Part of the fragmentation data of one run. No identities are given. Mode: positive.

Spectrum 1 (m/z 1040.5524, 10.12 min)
M/Z  Rel. Int. (%)
87.0454  3
89.0602  8
91.0579  6
95.0172  4
103.0757  100
104.0791  7
133.0859  4
147.0473  4
147.1014  21
167.0553  4
225.0432  6
269.2520  4
299.0622  5

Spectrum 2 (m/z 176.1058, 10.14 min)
M/Z  Rel. Int. (%)
82.0531  30
83.0609  4
93.0452  8
94.0530  13
95.0608  20
96.0690  3
97.0765  3
108.0685  8
109.0767  3
110.0715  4
120.0557  6
122.0714  5
134.0713  49
135.0791  100
136.0742  6
136.0859  12
137.0821  5
149.0822  4
153.0895  8
161.0820  8
176.1057  64

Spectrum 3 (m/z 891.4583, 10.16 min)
M/Z  Rel. Int. (%)
89.0601  13
91.0580  6
95.0163  7
103.0757  100
104.0789  6
117.0925  3
133.0876  5
147.0470  7
147.1014  23
167.0577  4
225.0425  6
299.0605  5
359.0302  4

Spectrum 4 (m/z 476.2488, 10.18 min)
M/Z  Rel. Int. (%)
111.0456  8
155.0702  71
156.0752  3
173.0807  18
200.2372  100
201.2407  22
217.1106  16
389.1853  8
433.2065  63
434.2093  15

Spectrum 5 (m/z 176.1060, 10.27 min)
M/Z  Rel. Int. (%)
82.0531  31
83.0610  4
93.0452  8
94.0530  14
95.0608  22
96.0689  3
97.0765  4
108.0564  3
108.0685  8
109.0400  3
109.0767  4
110.0716  5
120.0557  6
122.0714  5
134.0713  56
135.0791  100
136.0742  7
136.0859  13
137.0821  5
149.0822  5
153.0896  8
161.0820  8
176.1057  62

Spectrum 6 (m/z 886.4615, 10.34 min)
M/Z  Rel. Int. (%)
87.0445  3
89.0601  11
91.0578  6
95.0163  7
103.0757  100
104.0791  6
133.0858  6
147.0472  6
147.1014  21
225.0425  4
299.0621  4

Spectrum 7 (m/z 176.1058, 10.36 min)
M/Z  Rel. Int. (%)
82.0531  31
83.0609  4
93.0452  8
94.0530  13
95.0608  21
97.0765  3
108.0565  3
108.0685  9
109.0766  4
110.0716  4
120.0558  6
122.0715  5
134.0713  51
135.0791  100
136.0740  6
136.0859  13
137.0820  5
149.0820  5
153.0895  8
161.0820  9
176.1058  64

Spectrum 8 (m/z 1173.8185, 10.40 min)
M/Z  Rel. Int. (%)
89.0611  2
95.0173  2
103.0757  24
104.0798  1
133.0871  1
147.0489  1
147.1016  5
255.2359  2
269.2514  1
891.5699  1
947.6508  2
1173.8198  100

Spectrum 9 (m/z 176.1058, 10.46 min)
M/Z  Rel. Int. (%)
82.0531  32
83.0609  4
93.0452  7
94.0530  12
95.0608  20
97.0765  3
108.0685  8
109.0766  4
110.0716  4
120.0557  7
122.0715  5
134.0713  48
135.0791  100
136.0741  5
136.0857  12
137.0821  5
149.0822  4
153.0895  9
161.0820  9
176.1057  66

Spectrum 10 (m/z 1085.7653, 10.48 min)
M/Z  Rel. Int. (%)
87.0449  1
89.0602  4
91.0587  2
95.0173  2
103.0757  36
104.0802  2
133.0878  2
147.0490  2
147.1015  8
225.0464  2
255.2317  3
269.2465  3
803.5266  2
859.5900  2
1085.7676  100

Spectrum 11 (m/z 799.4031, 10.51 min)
M/Z  Rel. Int. (%)
89.0602  13
91.0579  5
95.0163  9
103.0757  100
104.0793  7
133.0858  7
147.0471  8
147.1015  19
167.0555  5
225.0430  6
299.0661  5
495.2876  4

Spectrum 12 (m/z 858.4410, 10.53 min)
M/Z  Rel. Int. (%)
87.0454  4
89.0602  11
91.0588  5
95.0163  7
103.0758  100
104.0792  5
133.0860  6
147.0471  6
147.1014  20
167.0551  5
225.0431  7
299.0616  5

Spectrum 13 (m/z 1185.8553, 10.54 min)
M/Z  Rel. Int. (%)
87.0452  1
89.0610  1
95.0174  1
103.0757  20
104.0799  1
147.0488  1
147.1014  4
903.6027  4
904.5987  3
1185.8566  100

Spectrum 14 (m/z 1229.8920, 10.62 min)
M/Z  Rel. Int. (%)
89.0601  2
91.0580  1
103.0757  35
133.0864  2
147.0472  2
147.1015  7
225.0437  1
299.0623  1
309.2818  1
552.4976  1
629.2079  1
947.6307  4
948.6317  2
1094.7609  1
1229.8821  100

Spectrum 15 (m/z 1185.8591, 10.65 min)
M/Z  Rel. Int. (%)
89.0606  2
95.0163  1
103.0756  17
117.0916  1
133.0860  1
147.1015  4
225.0433  1
309.2816  1
310.2851  1
903.6026  3
904.6066  2
1155.6305  1
1185.8558  100

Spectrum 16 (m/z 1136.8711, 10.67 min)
M/Z  Rel. Int. (%)
81.0705  3
89.0601  4
95.0869  4
97.1015  3
103.0757  13
147.1033  3
309.2784  100
310.2818  22

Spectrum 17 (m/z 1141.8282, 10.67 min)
M/Z  Rel. Int. (%)
89.0611  2
91.0585  1
95.0170  1
103.0757  20
104.0799  1
133.0872  1
147.0487  1
147.1016  5
309.2831  1
859.5777  4
860.5975  2
1141.8291  100

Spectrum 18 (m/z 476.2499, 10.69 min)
M/Z  Rel. Int. (%)
83.0500  3
111.0448  7
129.0565  3
155.0702  100
156.0759  6
173.0811  25
200.2372  95
201.2409  21
217.1075  19
389.1877  12
433.2064  91
434.2104  21

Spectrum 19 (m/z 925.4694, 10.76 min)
M/Z  Rel. Int. (%)
87.0454  3
89.0603  12
91.0578  5
95.0165  5
103.0757  100
104.0802  4
133.0875  6
147.0472  5
147.1014  17
167.0578  4
195.0532  3
225.0464  5
299.0667  5

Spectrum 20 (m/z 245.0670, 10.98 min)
M/Z  Rel. Int. (%)
83.0497  31
111.0443  24
114.0916  100
116.9720  20
117.9596  17
118.9677  32
124.0870  60
155.0702  41
155.9745  23
157.0859  36
158.1173  21
159.0483  33
168.0377  21
178.9872  24
181.0002  16
181.0430  41
182.0408  26
190.0485  33
191.0490  17
198.2243  16
208.8827  21
212.8791  16
226.8933  43
230.8937  23
234.8995  18
235.8953  44
240.8740  26
245.0667  77

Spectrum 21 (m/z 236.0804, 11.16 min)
M/Z  Rel. Int. (%)
83.0502  5
84.9604  8
111.0453  6
113.9652  6
155.0701  47
155.9747  8
163.0276  22
169.9328  14
172.9798  5
173.0809  10
181.0410  5
181.0648  5
183.9147  19
185.9306  6
193.0968  9
201.9225  30
203.9382  29
213.9225  100
214.0856  18
214.9229  8
219.9333  13
231.9328  16
236.0803  59

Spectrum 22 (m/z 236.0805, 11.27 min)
M/Z  Rel. Int. (%)
84.9610  4
111.0457  4
113.9654  4
131.9742  6
155.0722  25
155.9746  7
163.0298  9
169.9326  12
172.9791  3
173.0833  7
183.9120  17
185.9304  4
193.0994  6
201.9226  24
203.9382  22
213.9224  100
214.0858  10
214.9262  8
219.9329  13
226.8973  5
231.9330  20
236.0803  29

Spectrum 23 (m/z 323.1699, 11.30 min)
M/Z  Rel. Int. (%)
101.0610  4
111.0457  27
129.0563  8
155.0726  42
173.0835  56
174.0856  5
199.0994  8
217.1106  100
218.1111  13
261.1378  7

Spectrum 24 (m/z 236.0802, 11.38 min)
M/Z  Rel. Int. (%)
84.9608  3
113.9651  3
155.0701  17
155.9765  3
156.0753  3
163.0275  7
169.9326  10
173.0807  5
183.9121  18
185.9286  5
193.0994  4
201.9223  26
203.9382  23
213.8934  3
213.9223  100
214.0886  5
214.9225  7
219.9330  13
231.9331  20
236.0801  18

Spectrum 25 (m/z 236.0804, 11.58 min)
M/Z  Rel. Int. (%)
155.0701  16
163.0277  6
169.9329  11
173.0832  3
183.9121  18
185.9301  4
193.0998  3
201.9224  27
203.9381  25
213.8944  3
213.9224  100
214.0858  5
214.9263  8
219.9331  15
231.9328  18
236.0802  19

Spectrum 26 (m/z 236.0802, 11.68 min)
M/Z  Rel. Int. (%)
111.0456  3
155.0703  15
163.0277  8
169.9328  10
173.0835  5
183.9121  20
185.9305  6
201.9226  30
203.9381  23
213.8935  3
213.9224  100
214.0889  5
214.9266  8
219.9328  15
231.9332  19
236.0805  21

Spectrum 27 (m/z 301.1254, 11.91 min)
M/Z  Rel. Int. (%)
120.8493  4
183.0871  4
206.8902  8
224.9012  7
251.8891  24
254.8534  18
254.8894  6
277.8677  8
301.1257  100

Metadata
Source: Homo sapiens
MS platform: Q Exactive
Preparation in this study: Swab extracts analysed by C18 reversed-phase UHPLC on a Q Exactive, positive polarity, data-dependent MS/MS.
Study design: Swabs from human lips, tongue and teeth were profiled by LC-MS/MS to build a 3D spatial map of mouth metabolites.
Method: C18 RP-UHPLC, Q Exactive, positive mode
Material: mouth swab
Project: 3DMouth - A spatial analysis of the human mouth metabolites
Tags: Human, Swab, Mouth, Teeth
MassIVE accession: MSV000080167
